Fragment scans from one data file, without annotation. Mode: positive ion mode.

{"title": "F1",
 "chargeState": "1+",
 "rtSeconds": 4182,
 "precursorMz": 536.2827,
 "ions": {"76.0218": 12,"122.0259": 12,"130.0507": 6,"153.9978": 79,"177.0280": 7,"177.9975": 59,"195.0254": 11,"223.0193": 58,"235.0172": 6,"256.2605": 7,"281.0460": 5,"298.0498": 19,"308.2557": 100,"309.2551": 6,"358.2369": 6,"365.2786": 7,"461.2488": 32,"536.2802": 10}}

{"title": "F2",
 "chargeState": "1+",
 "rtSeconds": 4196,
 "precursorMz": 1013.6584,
 "ions": {"86.0946": 1,"104.1072": 8,"184.0723": 21,"198.0887": 2,"484.3235": 1,"494.3229": 15,"495.3243": 3,"502.3214": 1,"520.2723": 1,"520.3368": 15,"521.3389": 3,"534.3477": 1,"542.3196": 5,"543.3290": 2,"623.4265": 1,"710.1841": 1,"985.6379": 1,"1013.6528": 100}}

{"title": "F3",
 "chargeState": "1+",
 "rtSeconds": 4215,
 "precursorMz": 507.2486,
 "ions": {"81.0693": 4,"85.0658": 3,"95.0855": 5,"107.0839": 5,"117.0687": 3,"121.1013": 3,"129.0537": 3,"133.1006": 3,"135.1137": 4,"145.1005": 2,"146.9814": 100,"184.0708": 3,"203.1784": 2,"361.2711": 14,"362.2758": 3,"383.2533": 24,"384.2578": 2,"507.2469": 50}}

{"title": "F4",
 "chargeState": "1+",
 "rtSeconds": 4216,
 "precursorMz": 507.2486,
 "ions": {"79.0535": 3,"81.0687": 3,"91.0529": 3,"93.0704": 5,"95.0864": 2,"97.0621": 2,"105.0690": 4,"119.0849": 3,"146.9811": 100,"184.0728": 4,"203.1808": 2,"361.2707": 13,"383.2538": 22,"507.2464": 49}}

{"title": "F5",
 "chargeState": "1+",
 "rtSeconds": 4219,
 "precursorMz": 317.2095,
 "ions": {"57.0705": 12,"107.0832": 7,"109.0994": 6,"133.0941": 3,"135.1159": 14,"171.0679": 3,"176.0600": 5,"183.1109": 3,"186.1188": 5,"203.1369": 4,"204.9954": 1,"213.0318": 7,"213.2341": 4,"219.1647": 2,"285.1216": 7,"287.0963": 4,"289.2531": 5,"317.2067": 100}}

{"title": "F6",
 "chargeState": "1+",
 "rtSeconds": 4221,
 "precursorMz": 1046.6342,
 "ions": {"184.0722": 25,"185.0733": 2,"524.2720": 7,"544.3373": 91,"545.3406": 100,"546.2545": 12,"546.3452": 9,"566.3198": 18,"567.3205": 3}}

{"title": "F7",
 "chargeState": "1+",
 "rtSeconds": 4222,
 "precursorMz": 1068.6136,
 "ions": {"507.2461": 3,"508.2492": 3,"545.3399": 3,"566.3191": 91,"567.3223": 100,"568.3351": 14,"590.3204": 2,"1068.6045": 4}}

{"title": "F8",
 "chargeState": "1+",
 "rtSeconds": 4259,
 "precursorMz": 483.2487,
 "ions": {"55.0554": 1,"67.0538": 1,"104.1056": 1,"107.0863": 1,"133.1010": 1,"146.9805": 29,"151.1467": 1,"176.9896": 3,"185.0741": 1,"263.2022": 1,"293.2431": 1,"315.2220": 1,"335.2531": 1,"337.2724": 8,"359.2534": 2,"360.2515": 1,"439.2185": 2,"483.2465": 100}}

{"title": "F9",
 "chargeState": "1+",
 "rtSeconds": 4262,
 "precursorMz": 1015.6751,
 "ions": {"104.1068": 1,"184.0735": 17,"496.3348": 10,"497.3435": 2,"502.3215": 3,"520.3408": 14,"520.6522": 1,"521.1785": 1,"523.4171": 1,"534.3451": 3,"704.2242": 1,"836.2755": 3,"922.3375": 1,"1015.6697": 100}}

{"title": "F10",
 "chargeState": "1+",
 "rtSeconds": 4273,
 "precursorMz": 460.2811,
 "ions": {"44.0503": 100,"95.0846": 13,"107.0827": 14,"130.0428": 9,"135.0805": 5,"155.0098": 4,"187.1433": 3,"271.2405": 6,"272.1624": 12,"306.2726": 13,"443.3211": 3}}

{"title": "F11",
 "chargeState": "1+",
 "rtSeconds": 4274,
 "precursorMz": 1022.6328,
 "ions": {"104.1067": 7,"184.0729": 3,"520.3369": 12,"521.3428": 12,"544.3382": 84,"545.3417": 100,"546.3459": 5}}

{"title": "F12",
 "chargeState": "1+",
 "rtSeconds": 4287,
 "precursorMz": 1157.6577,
 "ions": {"86.0978": 1,"104.1072": 14,"531.2483": 4,"590.3204": 34,"591.3245": 3,"671.4390": 1,"1157.6521": 100}}

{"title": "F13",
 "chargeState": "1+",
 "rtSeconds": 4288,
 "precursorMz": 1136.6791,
 "ions": {"104.1071": 9,"184.0726": 2,"550.3273": 1,"551.3310": 1,"568.3376": 15,"569.3422": 15,"570.3520": 1,"583.3572": 1,"590.3193": 2,"591.3201": 1,"671.4408": 1,"672.4390": 2,"1136.6736": 100}}

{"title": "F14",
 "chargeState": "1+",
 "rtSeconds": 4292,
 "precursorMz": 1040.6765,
 "ions": {"86.0947": 1,"104.1075": 4,"105.1094": 1,"184.0720": 16,"185.0741": 1,"478.3265": 1,"496.3379": 12,"497.3404": 7,"518.3207": 4,"519.3266": 1,"520.3393": 1,"521.3342": 1,"526.3322": 1,"544.3375": 9,"545.3400": 8,"599.4440": 1,"600.4345": 1,"1040.6729": 100}}

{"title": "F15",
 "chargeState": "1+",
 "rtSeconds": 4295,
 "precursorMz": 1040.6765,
 "ions": {"87.1021": 1,"104.1070": 2,"184.0720": 14,"185.0735": 2,"496.3381": 11,"497.3410": 9,"510.3450": 1,"518.3191": 2,"519.3224": 1,"520.3379": 1,"521.3328": 1,"526.3311": 1,"527.3272": 1,"544.3381": 3,"545.3406": 8,"600.4412": 1,"1013.6473": 1,"1040.6716": 100}}

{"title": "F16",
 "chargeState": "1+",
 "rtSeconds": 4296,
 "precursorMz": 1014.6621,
 "ions": {"86.0964": 2,"104.1072": 1,"146.9808": 2,"184.0729": 1,"314.2746": 1,"459.2467": 3,"460.2494": 3,"496.3391": 2,"518.3195": 28,"519.3230": 21,"520.3333": 3,"1014.6560": 100}}

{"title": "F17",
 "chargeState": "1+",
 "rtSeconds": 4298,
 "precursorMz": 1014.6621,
 "ions": {"86.0968": 3,"104.1071": 1,"146.9810": 2,"184.0728": 2,"313.2710": 1,"459.2460": 4,"460.2484": 3,"496.3380": 1,"510.3528": 1,"518.3201": 27,"519.3231": 23,"520.3326": 2,"1014.6559": 100}}

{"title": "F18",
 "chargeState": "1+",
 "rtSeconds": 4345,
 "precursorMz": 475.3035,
 "ions": {"167.0665": 4,"289.1725": 3,"307.1861": 100,"308.1894": 5,"431.3109": 2,"457.3269": 4,"475.3017": 41}}

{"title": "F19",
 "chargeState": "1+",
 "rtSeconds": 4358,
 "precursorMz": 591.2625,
 "ions": {"184.0698": 100,"280.0090": 11,"307.0267": 77,"353.0341": 36,"489.2269": 23,"535.2318": 25,"536.0795": 14,"537.0302": 8}}

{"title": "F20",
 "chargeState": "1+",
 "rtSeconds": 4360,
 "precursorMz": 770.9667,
 "ions": {"104.1067": 100,"105.1107": 5,"184.0727": 10,"478.3385": 4,"478.5211": 4,"479.3322": 4,"480.3162": 4,"496.3376": 92,"497.3417": 12,"498.3366": 9,"510.3347": 3,"548.2626": 4,"618.2053": 5,"653.3453": 11,"654.3549": 9,"655.1841": 3,"655.3596": 3,"673.2390": 4}}

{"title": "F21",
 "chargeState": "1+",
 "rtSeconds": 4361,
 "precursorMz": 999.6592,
 "ions": {"266.0877": 7,"266.2621": 8,"442.3484": 4,"496.3325": 27,"497.2117": 6,"497.3473": 8,"500.3574": 1,"522.3367": 6,"658.3271": 3,"658.3466": 1,"940.5815": 4,"999.6546": 100}}

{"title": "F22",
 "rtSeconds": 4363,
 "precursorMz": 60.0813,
 "ions": {"43.0284": 24,"44.0503": 100,"44.0747": 3,"45.0559": 34}}

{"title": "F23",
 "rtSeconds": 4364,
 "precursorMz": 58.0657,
 "ions": {"42.0335": 100,"42.0551": 2,"43.0410": 23,"43.1219": 3,"44.0514": 4,"56.0497": 29,"58.0661": 65}}

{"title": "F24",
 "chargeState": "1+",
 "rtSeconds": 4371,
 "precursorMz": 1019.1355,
 "ions": {"86.0954": 2,"104.1068": 55,"105.1110": 5,"184.0725": 12,"478.3274": 2,"496.3386": 42,"497.3418": 12,"498.3416": 2,"510.3565": 2,"522.3545": 1,"523.3527": 2,"550.2567": 3,"599.4388": 3,"653.3595": 3,"991.6720": 18,"992.6743": 20,"993.6770": 5,"1019.1338": 100}}

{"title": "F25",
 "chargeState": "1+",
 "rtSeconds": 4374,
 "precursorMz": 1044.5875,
 "ions": {"71.0721": 2,"87.1010": 3,"104.1070": 32,"105.1098": 2,"331.9044": 1,"360.9738": 1,"435.0199": 1,"496.3334": 3,"518.3200": 29,"519.3250": 6,"520.3221": 3,"534.2956": 2,"586.1530": 2,"592.3367": 2,"653.3522": 2,"673.2455": 2,"805.4811": 2,"1044.5809": 100}}

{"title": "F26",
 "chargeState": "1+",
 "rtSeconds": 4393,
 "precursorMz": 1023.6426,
 "ions": {"104.1065": 11,"184.0733": 6,"485.2599": 4,"496.3395": 16,"497.3403": 4,"518.3172": 18,"519.3224": 12,"520.3300": 3,"522.3519": 3,"544.3359": 100,"545.3408": 11,"546.3463": 4,"568.2858": 3,"568.3334": 19,"569.3410": 12,"570.3395": 8,"685.2837": 2,"1023.6545": 8}}

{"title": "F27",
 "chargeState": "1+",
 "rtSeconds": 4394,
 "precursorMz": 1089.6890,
 "ions": {"86.0973": 1,"104.1068": 18,"485.2637": 3,"509.2570": 4,"518.3192": 9,"519.3214": 3,"536.3635": 1,"544.3346": 16,"545.3430": 1,"546.3576": 2,"568.3342": 34,"569.3375": 12,"570.3361": 3,"625.4472": 1,"1063.6674": 8,"1064.6686": 9,"1065.6710": 4,"1089.6824": 100}}

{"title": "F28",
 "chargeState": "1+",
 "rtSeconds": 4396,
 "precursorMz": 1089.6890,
 "ions": {"71.0716": 3,"104.1068": 37,"105.1084": 2,"485.2627": 2,"509.2602": 5,"518.3179": 17,"519.3241": 8,"544.3368": 21,"546.3540": 6,"547.3571": 2,"568.3355": 58,"569.3375": 24,"570.3426": 5,"649.4615": 2,"1063.6661": 24,"1064.6680": 25,"1065.6743": 8,"1089.6805": 100}}

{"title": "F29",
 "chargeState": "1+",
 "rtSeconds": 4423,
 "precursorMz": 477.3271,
 "ions": {"184.0702": 8,"197.0764": 17,"211.1273": 9,"235.1286": 7,"239.1618": 11,"261.1424": 8,"287.1999": 6,"289.1759": 16,"307.1830": 24,"337.2751": 8,"415.3174": 16,"433.3272": 100,"434.2280": 6,"434.3313": 8,"436.1554": 7,"459.3037": 14,"459.3361": 7,"460.3258": 5}}

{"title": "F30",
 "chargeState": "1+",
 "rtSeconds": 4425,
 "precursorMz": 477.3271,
 "ions": {"41.0384": 6,"106.9667": 6,"124.9993": 6,"167.1067": 4,"197.0789": 7,"211.1268": 6,"249.1016": 5,"253.1408": 5,"289.1809": 10,"307.1838": 10,"309.2006": 6,"337.2700": 8,"413.0625": 6,"415.3129": 8,"433.3260": 100,"434.2233": 6,"459.3111": 4,"460.3184": 4}}

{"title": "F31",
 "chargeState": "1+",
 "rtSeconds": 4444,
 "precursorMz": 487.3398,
 "ions": {"43.0538": 9,"137.0955": 3,"146.9785": 15,"167.1466": 2,"191.1759": 3,"249.1431": 5,"249.1813": 6,"317.1953": 4,"321.1764": 2,"339.2756": 8,"341.3024": 6,"431.1779": 4,"443.2416": 1,"451.3276": 2,"469.3245": 6,"469.7056": 3,"487.3412": 100}}

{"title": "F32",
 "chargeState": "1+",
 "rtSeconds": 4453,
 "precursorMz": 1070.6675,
 "ions": {"45.0346": 1,"86.0971": 2,"98.9850": 1,"104.1067": 37,"105.1088": 1,"184.0721": 6,"504.3429": 3,"522.3544": 39,"523.3578": 6,"544.3373": 3,"546.3488": 2,"576.2804": 1,"625.4529": 2,"679.3727": 2,"1043.7003": 30,"1044.7050": 17,"1045.7034": 3,"1070.6648": 100}}

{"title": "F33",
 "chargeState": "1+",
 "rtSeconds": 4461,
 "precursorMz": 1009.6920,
 "ions": {"72.0797": 3,"86.0963": 4,"104.1054": 8,"105.1130": 3,"187.1071": 4,"481.3040": 2,"504.3310": 2,"516.3651": 2,"518.3212": 24,"519.3225": 15,"530.3265": 3,"532.3334": 3,"544.3334": 100,"545.3386": 65,"546.3474": 5,"547.3438": 2,"1002.1346": 3}}

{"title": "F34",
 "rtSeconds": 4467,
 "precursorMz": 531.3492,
 "ions": {"44.0501": 4,"67.0544": 2,"69.0705": 2,"81.0696": 2,"83.0857": 3,"86.0961": 5,"95.0853": 2,"104.1070": 48,"109.1005": 2,"121.0991": 4,"135.1161": 2,"146.9811": 4,"289.1753": 4,"307.1850": 8,"389.3019": 13,"390.3068": 100,"391.3092": 4,"473.2624": 43}}

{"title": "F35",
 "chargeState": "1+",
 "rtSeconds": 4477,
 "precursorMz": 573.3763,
 "ions": {"94.0706": 1,"104.1080": 1,"124.9989": 3,"184.0723": 33,"185.0755": 12,"218.1297": 1,"288.1517": 1,"351.2148": 2,"443.2841": 1,"457.3264": 1,"465.2505": 1,"473.3317": 1,"511.3788": 1,"541.3565": 1,"555.3665": 3,"556.2185": 1,"556.3256": 1,"573.3745": 100}}

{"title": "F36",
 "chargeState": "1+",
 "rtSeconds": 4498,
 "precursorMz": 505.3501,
 "ions": {"104.1067": 3,"227.1239": 6,"245.1499": 29,"283.1866": 100,"284.1893": 5,"505.3476": 43}}

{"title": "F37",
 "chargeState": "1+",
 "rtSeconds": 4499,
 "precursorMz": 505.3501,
 "ions": {"104.1066": 3,"227.1246": 6,"245.1498": 28,"283.1864": 100,"284.1893": 4,"446.2632": 2,"505.3480": 47}}

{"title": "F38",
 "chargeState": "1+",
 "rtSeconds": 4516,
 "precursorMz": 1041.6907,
 "ions": {"86.0970": 1,"104.1070": 19,"473.2639": 5,"510.3581": 1,"511.3563": 2,"524.3657": 1,"532.3364": 38,"533.3381": 5,"1041.6859": 100}}

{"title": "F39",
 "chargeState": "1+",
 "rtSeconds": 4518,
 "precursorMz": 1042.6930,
 "ions": {"86.0979": 1,"104.1067": 17,"105.1092": 2,"473.2623": 4,"474.2667": 3,"482.3582": 1,"504.3407": 2,"510.3569": 1,"512.3552": 1,"532.3365": 24,"533.3381": 25,"534.3474": 3,"594.3466": 1,"614.4558": 1,"1042.6877": 100}}

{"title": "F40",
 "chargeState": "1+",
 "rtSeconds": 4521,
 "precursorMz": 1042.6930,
 "ions": {"45.0573": 1,"104.1063": 13,"105.1081": 2,"327.2903": 1,"474.2683": 4,"475.2628": 2,"482.3588": 2,"504.2860": 1,"504.3418": 12,"505.3470": 8,"506.3440": 3,"507.3333": 2,"532.3364": 29,"533.3400": 19,"544.3335": 1,"959.5284": 2,"991.5557": 2,"1042.6870": 100}}

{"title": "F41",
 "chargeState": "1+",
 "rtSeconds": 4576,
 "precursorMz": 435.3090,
 "ions": {"57.0694": 4,"95.0850": 7,"109.1008": 3,"183.0973": 3,"184.0727": 4,"196.9764": 3,"211.1265": 5,"219.1331": 23,"237.1485": 2,"239.1608": 100,"240.1645": 7,"247.1682": 3,"265.1757": 4,"267.1906": 6,"391.3156": 4,"417.2281": 3,"419.3107": 2,"435.3073": 26}}

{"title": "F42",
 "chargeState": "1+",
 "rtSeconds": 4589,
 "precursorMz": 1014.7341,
 "ions": {"86.0973": 3,"104.1061": 3,"146.9800": 4,"487.2786": 3,"508.3753": 4,"530.3557": 13,"546.3517": 100,"547.3552": 26,"548.3564": 12}}

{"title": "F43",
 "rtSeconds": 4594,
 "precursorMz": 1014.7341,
 "ions": {"104.1066": 8,"471.2824": 2,"508.3760": 12,"530.3565": 100,"531.3597": 8,"546.3514": 53,"547.3549": 16,"548.3580": 10}}

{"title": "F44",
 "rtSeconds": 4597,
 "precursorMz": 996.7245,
 "ions": {"104.1066": 6,"471.2832": 3,"530.3560": 100,"531.3585": 11,"546.3518": 11}}

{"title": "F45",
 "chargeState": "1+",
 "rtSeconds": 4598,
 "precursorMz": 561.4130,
 "ions": {"104.1067": 1,"529.3478": 1,"543.4005": 15,"544.4055": 2,"561.4111": 100}}

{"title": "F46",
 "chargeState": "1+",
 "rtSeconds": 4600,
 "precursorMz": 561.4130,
 "ions": {"529.3469": 2,"543.4000": 13,"544.4020": 1,"561.4112": 100}}

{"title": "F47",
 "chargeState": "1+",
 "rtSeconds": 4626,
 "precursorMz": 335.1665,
 "ions": {"122.9876": 3,"146.9893": 4,"154.9777": 4,"155.9857": 3,"168.9951": 6,"189.0348": 3,"223.0410": 3,"225.0566": 5,"237.0540": 12,"238.0619": 4,"251.0725": 3,"281.0971": 4,"283.1107": 10,"303.2162": 4,"329.1170": 3,"331.1337": 19,"333.1492": 69,"335.1652": 100}}

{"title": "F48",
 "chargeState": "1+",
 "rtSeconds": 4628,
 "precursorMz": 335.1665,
 "ions": {"137.0043": 4,"155.9861": 4,"165.0348": 3,"168.9944": 4,"183.0096": 4,"201.0352": 3,"223.0396": 8,"225.0551": 6,"237.0554": 14,"238.0596": 5,"251.0711": 4,"283.1133": 5,"285.1236": 3,"303.2129": 6,"329.1170": 3,"331.1339": 23,"333.1497": 70,"335.1653": 100}}

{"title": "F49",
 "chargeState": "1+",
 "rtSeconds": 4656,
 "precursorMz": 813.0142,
 "ions": {"60.0813": 4,"104.1070": 85,"105.1092": 2,"184.0729": 14,"506.3596": 7,"507.3618": 2,"524.3706": 100,"525.3732": 19,"578.2919": 3,"681.3870": 12,"682.3858": 2,"813.0158": 5}}

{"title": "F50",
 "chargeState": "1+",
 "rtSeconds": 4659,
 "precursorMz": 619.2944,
 "ions": {"104.1082": 20,"162.9433": 8,"235.0074": 19,"249.9294": 9,"277.0125": 20,"278.9942": 53,"293.9534": 9,"295.0229": 8,"307.0260": 100,"308.0304": 18,"322.0081": 16,"353.0317": 57,"517.2605": 49,"518.2691": 9,"563.2592": 38,"564.3804": 8,"573.2852": 17,"619.2919": 98}}

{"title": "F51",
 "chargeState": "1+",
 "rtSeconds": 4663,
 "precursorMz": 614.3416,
 "ions": {"86.0959": 5,"104.1071": 47,"146.9813": 4,"465.2323": 4,"487.2776": 33,"546.3512": 100,"547.3521": 7}}

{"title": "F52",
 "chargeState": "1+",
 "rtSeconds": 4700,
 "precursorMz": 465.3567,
 "ions": {"57.0697": 57,"67.0546": 33,"69.0708": 62,"81.0697": 68,"95.0859": 53,"109.1008": 51,"147.1140": 33,"279.2298": 37,"291.2280": 31,"333.2766": 34,"383.3306": 36,"387.3260": 41,"401.3397": 40,"405.3715": 36,"411.3231": 71,"429.3332": 100,"429.3676": 31,"447.3425": 42}}

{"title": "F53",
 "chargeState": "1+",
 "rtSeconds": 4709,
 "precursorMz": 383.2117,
 "ions": {"113.9747": 12,"127.9900": 22,"141.9703": 76,"142.0063": 21,"155.9860": 95,"170.0014": 100,"184.0171": 51,"198.0323": 67,"210.0328": 12,"212.0475": 58,"226.0640": 58,"239.0717": 10,"240.0778": 40,"253.0871": 18,"254.0942": 21,"267.1021": 17,"268.1075": 11,"281.1184": 18}}

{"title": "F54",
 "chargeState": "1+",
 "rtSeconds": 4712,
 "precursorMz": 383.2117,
 "ions": {"113.9761": 17,"123.9959": 13,"127.9899": 11,"141.9711": 56,"142.0056": 14,"155.9858": 83,"170.0018": 100,"184.0169": 60,"198.0330": 47,"212.0488": 48,"226.0636": 41,"239.0724": 13,"240.0792": 37,"253.0877": 11,"254.0956": 20,"267.1023": 16,"268.1114": 10,"281.1182": 24}}

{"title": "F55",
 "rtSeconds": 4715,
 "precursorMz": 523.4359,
 "ions": {"81.0699": 3,"86.0967": 5,"95.0851": 3,"104.1070": 95,"105.1102": 2,"121.1019": 2,"184.0726": 100,"279.2302": 2,"327.2669": 4,"341.3015": 3,"345.2773": 15,"359.2916": 4,"363.2888": 6,"469.4008": 4,"477.3944": 2,"487.4077": 2,"505.4216": 6,"506.3588": 17}}

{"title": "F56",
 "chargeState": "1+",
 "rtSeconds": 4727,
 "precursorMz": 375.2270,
 "ions": {"55.0541": 9,"57.0714": 11,"69.0710": 7,"83.0838": 9,"93.0681": 7,"97.0649": 8,"105.0696": 7,"107.0848": 9,"109.9809": 10,"121.1018": 7,"125.0948": 10,"143.0112": 7,"169.9998": 10,"241.0861": 8,"247.2007": 8,"304.2992": 7,"339.2304": 7,"375.2259": 100}}

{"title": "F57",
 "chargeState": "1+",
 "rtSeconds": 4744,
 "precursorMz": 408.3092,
 "ions": {"81.0185": 100,"94.0257": 30,"95.0344": 5,"108.0424": 7,"122.0580": 6,"123.0646": 5,"136.0730": 11,"150.0872": 16,"151.0961": 8,"164.1043": 11,"178.1178": 17,"192.1351": 13,"206.1493": 15,"221.1735": 12,"248.1609": 9,"250.1767": 64,"266.1704": 22,"362.3022": 5}}

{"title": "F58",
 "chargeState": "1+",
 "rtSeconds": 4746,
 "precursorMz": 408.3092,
 "ions": {"67.0551": 7,"81.0185": 100,"94.0262": 15,"95.0869": 5,"122.0567": 10,"136.0704": 5,"146.1056": 4,"150.0887": 6,"164.1017": 9,"178.1182": 8,"192.1304": 4,"206.1504": 11,"221.1734": 5,"246.9257": 4,"248.1609": 9,"250.1763": 48,"266.1742": 11,"363.3228": 5}}

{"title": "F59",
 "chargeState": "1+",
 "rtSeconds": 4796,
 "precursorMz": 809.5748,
 "ions": {"184.0728": 92,"185.0748": 12,"650.4293": 4,"651.4415": 16,"691.4695": 5,"755.5457": 2,"773.5495": 10,"791.5569": 19,"809.5704": 100}}

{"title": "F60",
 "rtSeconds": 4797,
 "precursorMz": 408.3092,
 "ions": {"57.0707": 3,"81.0188": 100,"94.0268": 28,"95.0330": 3,"108.0425": 6,"122.0569": 4,"136.0724": 6,"137.0804": 4,"150.0886": 7,"164.1031": 12,"178.1190": 11,"179.1266": 5,"192.1354": 8,"206.1504": 12,"221.1734": 9,"248.1602": 4,"250.1771": 47,"266.1705": 3}}

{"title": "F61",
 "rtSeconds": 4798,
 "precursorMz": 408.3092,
 "ions": {"81.0189": 100,"94.0265": 34,"95.0337": 6,"95.0853": 3,"108.0418": 6,"109.0506": 3,"122.0573": 7,"136.0730": 8,"137.0807": 3,"150.0885": 8,"164.1037": 8,"178.1194": 10,"192.1338": 4,"206.1507": 14,"221.1724": 6,"248.1593": 5,"250.1769": 41,"266.1693": 3}}

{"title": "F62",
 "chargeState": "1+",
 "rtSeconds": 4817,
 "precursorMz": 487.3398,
 "ions": {"69.0701": 2,"74.0961": 3,"119.0853": 3,"163.1450": 3,"209.1119": 4,"245.1500": 16,"247.1655": 25,"261.1400": 4,"263.1595": 89,"264.1617": 4,"265.1767": 9,"301.2131": 3,"321.2338": 6,"441.3731": 4,"443.3206": 3,"469.3613": 3,"469.3988": 4,"487.3403": 100}}

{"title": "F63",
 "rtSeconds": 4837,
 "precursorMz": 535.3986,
 "ions": {"69.0694": 2,"104.1068": 23,"184.0735": 2,"253.1398": 2,"254.1415": 2,"255.1546": 65,"256.1585": 3,"283.1869": 8,"303.2259": 4,"337.2338": 1,"403.3517": 1,"465.3712": 4,"499.3731": 1,"501.3907": 5,"517.3866": 4,"535.3950": 100}}

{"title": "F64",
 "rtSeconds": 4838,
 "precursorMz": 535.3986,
 "ions": {"57.0694": 1,"83.0854": 2,"97.1013": 1,"104.1069": 18,"133.0992": 1,"253.1393": 4,"254.1438": 1,"255.1551": 41,"256.1591": 2,"283.1858": 6,"303.2279": 2,"383.2947": 1,"465.3722": 3,"483.3807": 2,"499.3799": 1,"501.3893": 2,"517.3842": 2,"535.3947": 100}}

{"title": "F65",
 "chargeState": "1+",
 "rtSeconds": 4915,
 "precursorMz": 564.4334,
 "ions": {"247.1892": 4,"248.1914": 3,"283.2092": 13,"284.2126": 7,"339.2709": 74,"340.2746": 100,"341.2747": 4}}

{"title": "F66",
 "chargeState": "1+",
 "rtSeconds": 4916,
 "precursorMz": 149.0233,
 "ions": {"65.0570": 100,"93.0537": 49,"121.0495": 28}}

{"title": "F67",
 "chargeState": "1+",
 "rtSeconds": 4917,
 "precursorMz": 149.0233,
 "ions": {"65.0562": 100,"93.0526": 55,"121.0487": 28}}

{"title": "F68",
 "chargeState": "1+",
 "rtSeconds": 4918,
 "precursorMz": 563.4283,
 "ions": {"247.1872": 4,"283.2079": 19,"339.2698": 100,"340.2744": 6}}

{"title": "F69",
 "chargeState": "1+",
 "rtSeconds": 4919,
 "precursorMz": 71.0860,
 "ions": {"40.9856": 8,"41.0542": 100,"43.0701": 45,"55.0709": 14}}

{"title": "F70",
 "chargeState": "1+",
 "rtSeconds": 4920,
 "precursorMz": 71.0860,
 "ions": {"41.0541": 100,"43.0321": 5,"43.0697": 51,"55.0700": 5,"55.3382": 3,"56.0656": 9,"71.0860": 9}}

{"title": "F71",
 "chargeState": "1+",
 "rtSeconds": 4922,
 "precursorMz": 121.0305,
 "ions": {"65.0560": 100,"93.0525": 17,"94.0590": 7}}

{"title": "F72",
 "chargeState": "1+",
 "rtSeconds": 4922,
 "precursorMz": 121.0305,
 "ions": {"65.0562": 100,"67.0466": 4,"93.0525": 14,"94.0589": 8}}

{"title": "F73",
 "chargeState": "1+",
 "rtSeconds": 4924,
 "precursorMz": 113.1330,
 "ions": {"41.0541": 58,"43.0338": 6,"43.0702": 100,"57.0872": 12,"57.9526": 8,"67.0724": 5,"71.9482": 31,"72.9546": 5}}

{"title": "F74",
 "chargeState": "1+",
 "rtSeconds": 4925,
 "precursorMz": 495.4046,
 "ions": {"57.0780": 35,"69.0782": 40,"71.0945": 22,"81.0791": 27,"83.0944": 47,"85.0373": 35,"95.0946": 24,"97.1099": 46,"111.1263": 25,"165.1374": 21,"184.0811": 21,"189.1737": 20,"317.2559": 28,"417.3808": 32,"431.3949": 26,"441.3805": 100,"459.3891": 45,"477.4014": 35}}

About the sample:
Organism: Homo sapiens
MS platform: 6545 Q-TOF LC/MS
Title: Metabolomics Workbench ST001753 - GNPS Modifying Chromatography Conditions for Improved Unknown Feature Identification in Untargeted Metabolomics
